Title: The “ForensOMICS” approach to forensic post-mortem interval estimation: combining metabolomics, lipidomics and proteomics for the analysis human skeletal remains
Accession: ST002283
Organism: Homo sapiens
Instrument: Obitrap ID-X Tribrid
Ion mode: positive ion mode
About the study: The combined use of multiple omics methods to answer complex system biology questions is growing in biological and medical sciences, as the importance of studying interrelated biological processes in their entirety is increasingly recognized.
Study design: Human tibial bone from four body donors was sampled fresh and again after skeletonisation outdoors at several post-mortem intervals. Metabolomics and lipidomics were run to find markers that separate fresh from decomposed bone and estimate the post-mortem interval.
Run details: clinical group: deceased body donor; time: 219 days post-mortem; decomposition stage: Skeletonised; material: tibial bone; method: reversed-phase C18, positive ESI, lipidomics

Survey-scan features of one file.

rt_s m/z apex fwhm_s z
326 792.6559 6.4e6 6 1
326 764.6247 2.9e6 8 1
329 705.5529 9.3e5 6 1
329 510.4359 9.1e5 7 -
330 429.3726 1.4e6 6 1
335 431.3518 2.4e7 7 1
335 476.4097 5.6e6 7 1
335 453.3339 8.8e5 7 1
338 535.9013 8.7e5 6 -
339 496.4207 9.5e5 9 -
341 393.3156 5.3e6 4 1
345 419.3522 8.5e5 6 1
347 662.4749 1.5e6 6 1
347 799.5562 9.6e5 15 2
347 688.4895 8.9e5 6 -
352 689.5583 2.4e6 6 1
359 659.4804 5.3e6 26 -
359 726.0215 3.6e6 8 -
359 748.0343 3.3e6 8 -
359 623.4517 2.9e6 8 1
359 593.9429 2.5e6 12 1
359 712.0058 2.1e6 5 2
359 755.5306 1.7e6 8 1
359 770.5487 1.5e6 5 -
359 535.3996 1.4e6 9 1
359 422.3842 1.3e6 6 1
359 527.9039 1.2e6 24 -
359 778.0448 1.2e6 5 -
359 533.7175 1.1e6 6 -
359 378.3581 1.0e6 8 1
359 557.9141 9.4e5 24 -
359 538.5188 9.3e5 5 1
359 466.4100 8.9e5 12 1
359 364.3421 8.8e5 5 -
364 719.5686 2.5e6 5 1
364 791.5581 2.3e6 25 -
364 703.5387 8.7e5 11 -
364 747.5324 4.7e6 12 1
364 659.9822 4.2e6 18 2
364 769.5455 3.9e6 11 2
364 615.9559 3.3e6 94 1
364 571.4279 3.2e6 126 -
364 711.5040 2.5e6 35 -
364 667.9797 2.4e6 12 -
364 733.5170 2.3e6 13 2
364 645.9665 2.2e6 13 2
364 813.5715 2.2e6 11 2
364 601.9403 1.8e6 26 -
364 835.5841 1.7e6 11 -
364 792.6557 1.6e6 3 1
364 638.4706 1.6e6 25 1
364 857.5971 1.2e6 6 2
364 607.0939 1.0e6 5 -
364 594.4443 9.8e5 51 -
364 822.0706 9.5e5 5 -
364 578.0778 9.0e5 5 -
364 563.4024 9.0e5 6 -
370 952.2988 3.3e6 4 1
371 924.2677 4.6e6 5 1
373 546.4872 3.0e6 6 1
376 588.5088 7.3e6 6 1
378 806.6711 4.9e6 6 1
378 778.6400 2.8e6 6 1
378 447.3831 2.0e6 6 1
378 761.6136 1.4e6 6 1
379 728.5660 1.2e6 6 -
383 896.6282 1.5e6 6 1
383 655.5245 8.8e5 5 -
385 725.5558 1.5e6 5 1
386 703.5737 3.9e7 6 1
386 1124.8215 1.1e6 2 -
386 1168.8470 1.1e6 2 -
386 722.5912 8.9e5 6 1
391 820.6867 1.1e7 5 1
391 792.6556 5.1e6 6 1
391 775.6291 2.7e6 6 1
392 758.5679 1.6e6 6 1
393 1194.8146 1.6e7 5 1
393 794.6671 1.8e6 6 1
393 625.5502 1.4e6 5 1
393 1199.7695 1.0e6 6 -
393 729.5895 1.0e6 8 1
397 548.7270 8.9e5 10 -
399 505.8909 8.8e5 38 -
400 566.4768 1.2e6 5 1
403 703.5065 5.1e6 45 -
403 637.9691 3.6e6 73 -
403 549.4152 2.4e6 81 2
403 527.4019 2.0e6 204 -
403 579.9271 1.3e6 28 -
403 668.4812 9.7e5 14 -
403 483.3758 9.2e5 17 1
403 548.3926 9.1e5 33 -
403 860.6649 9.0e5 9 -
406 510.4877 1.7e6 5 1
406 492.4774 1.2e6 5 1
407 690.5043 2.7e6 5 1
409 705.5897 3.9e6 6 1
409 631.4953 2.5e6 4 1
409 652.4484 1.5e6 6 1
409 586.4378 1.2e6 5 1
409 556.5291 8.4e5 7 1
411 716.5203 2.4e6 6 1
411 910.6441 2.2e6 4 1
411 904.6910 1.0e6 16 -
412 707.5687 1.4e6 5 1
412 536.5030 8.4e5 5 1
412 625.5503 1.3e6 6 1
416 536.1648 3.8e6 6 1
417 429.3726 1.6e6 5 1
417 546.4300 1.0e6 5 1
418 999.2875 3.5e6 5 -
418 710.5921 3.0e6 6 1
418 717.5897 2.6e6 6 1
418 1001.2857 2.0e6 5 1
420 998.2869 3.6e6 5 -
420 1000.2861 3.4e6 5 -
420 1026.3175 2.3e6 5 1
422 736.6077 1.3e6 7 -
422 513.3866 9.9e5 15 1
426 589.5658 1.4e6 7 1
427 705.5241 9.1e5 6 -
428 658.5973 3.0e6 5 1
428 546.4299 1.3e6 5 1
428 1124.8220 1.2e6 3 1
428 992.7436 1.2e6 13 -
428 1168.8478 1.1e6 3 1
428 621.5422 1.0e6 4 1
428 703.4688 9.9e5 5 -
428 1036.7697 9.7e5 13 -
431 568.4927 2.4e6 5 1
431 429.3726 1.5e6 5 1
431 772.5835 1.0e6 6 1
431 556.5291 9.6e5 6 1
431 663.4766 9.6e5 4 1
431 590.4747 8.4e5 4 1
435 662.4995 2.9e6 7 1
435 524.5031 2.8e6 4 1
435 724.6076 2.3e6 6 1
435 546.4851 9.7e5 6 1
437 506.4926 1.8e6 4 1
437 505.3896 1.3e6 91 -
437 533.7174 1.2e6 8 3
437 466.4100 1.1e6 23 -
437 408.3685 1.1e6 41 -
437 577.7433 8.5e5 21 -
437 901.6237 8.3e5 14 -
439 536.5032 1.0e6 6 1
439 870.6044 1.0e6 6 1
440 554.5135 9.9e5 5 1
440 734.5682 9.4e5 6 -
444 786.5996 1.3e7 10 1
444 704.5167 2.6e6 7 1
444 836.0861 1.6e6 32 2
444 948.7173 9.8e5 24 1
444 1080.7958 9.1e5 10 -
445 760.5841 1.4e7 6 1
446 731.6056 5.2e6 6 1
447 776.5735 8.9e5 18 1
454 608.5238 1.1e6 3 1
454 666.5424 9.1e5 6 -
454 578.0778 8.6e5 39 -
457 721.6442 2.6e6 6 1
458 1072.3053 3.1e6 5 1
458 1100.3359 1.5e6 5 1
459 758.5679 8.7e5 5 1
459 692.5214 8.4e5 4 1
459 676.5150 9.6e5 5 1
460 691.5736 2.8e6 5 1
461 718.5370 3.1e6 6 1
461 744.5527 2.6e6 5 1
461 709.6081 2.0e6 5 1
461 689.5585 8.3e5 6 -
462 565.5659 1.6e6 5 1
462 774.5994 1.6e6 6 1
463 538.5187 2.3e7 6 1
463 520.5083 1.3e7 6 1
465 560.5005 4.9e6 6 1
465 610.1831 2.6e6 6 1
465 566.4770 1.6e6 4 1
466 594.5082 3.8e6 3 1
466 726.5229 1.7e6 68 -
466 786.5992 1.1e6 8 1
469 591.5814 1.3e6 6 1
470 564.5341 1.2e6 5 1
471 738.6233 2.0e6 5 1
473 645.4969 9.0e5 11 1
474 685.4343 1.1e7 8 1
474 584.5603 1.0e6 5 1
474 677.4986 1.0e6 6 1
475 663.4529 3.7e8 5 1
475 680.4789 2.5e8 5 1
475 708.5103 1.6e8 9 1
475 736.5417 6.9e6 7 1
475 773.5364 2.7e6 5 1
475 707.4920 2.6e6 9 -
475 706.4947 2.3e6 5 -
475 732.5496 2.2e6 9 1
475 723.5291 1.1e6 10 1
475 607.3899 1.1e6 5 -
